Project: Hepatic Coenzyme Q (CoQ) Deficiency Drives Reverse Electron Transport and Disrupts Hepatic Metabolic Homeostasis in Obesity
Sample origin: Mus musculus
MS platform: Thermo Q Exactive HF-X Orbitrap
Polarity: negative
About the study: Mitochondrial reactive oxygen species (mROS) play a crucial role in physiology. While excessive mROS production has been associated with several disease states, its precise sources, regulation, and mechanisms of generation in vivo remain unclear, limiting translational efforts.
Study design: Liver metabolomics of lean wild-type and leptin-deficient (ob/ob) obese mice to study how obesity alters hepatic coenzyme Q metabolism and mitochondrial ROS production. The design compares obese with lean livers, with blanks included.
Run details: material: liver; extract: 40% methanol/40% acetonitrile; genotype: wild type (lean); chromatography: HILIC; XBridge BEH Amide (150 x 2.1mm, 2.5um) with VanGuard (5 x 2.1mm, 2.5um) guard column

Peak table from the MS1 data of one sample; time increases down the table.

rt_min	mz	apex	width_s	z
9.19	401.006	7.9e4	6	-
9.19	366.993	4.5e4	6	-
9.19	114.921	3.9e4	11	-
9.19	292.892	3.6e4	18	-
9.19	509.017	3.3e4	6	-
9.19	324.026	3.0e4	6	-
9.19	232.764	1.9e4	6	-
9.21	300.049	8.4e4	6	-
9.24	168.043	4.8e4	7	-
9.24	103.004	4.1e4	16	-
9.24	140.987	2.2e4	11	-
9.26	173.958	2.1e5	15	1
9.26	204.971	1.4e5	21	-
9.26	232.979	1.3e5	18	-
9.26	210.029	1.2e5	6	-
9.26	246.981	9.2e4	27	-
9.26	162.960	7.0e4	43	-
9.26	270.943	6.0e4	15	-
9.26	286.974	5.0e4	15	-
9.26	188.940	4.9e4	20	-
9.26	292.946	4.9e4	17	-
9.26	155.947	4.8e4	17	-
9.26	228.932	4.2e4	21	-
9.26	321.131	3.6e4	10	-
9.26	346.929	3.3e4	9	-
9.26	233.924	3.3e4	20	-
9.26	197.994	2.8e4	15	-
9.26	328.985	2.7e4	18	-
9.26	221.031	2.6e4	13	-
9.26	352.946	2.4e4	14	-
9.26	144.976	2.3e4	13	-
9.26	256.961	2.3e4	17	-
9.26	362.960	2.2e4	14	-
9.26	304.918	1.9e4	11	-
9.26	386.921	1.9e4	11	-
9.28	451.025	8.6e4	6	-
9.28	445.008	3.6e4	6	-
9.28	348.037	3.2e4	6	-
9.28	473.007	2.9e4	6	-
9.28	310.935	2.7e4	15	-
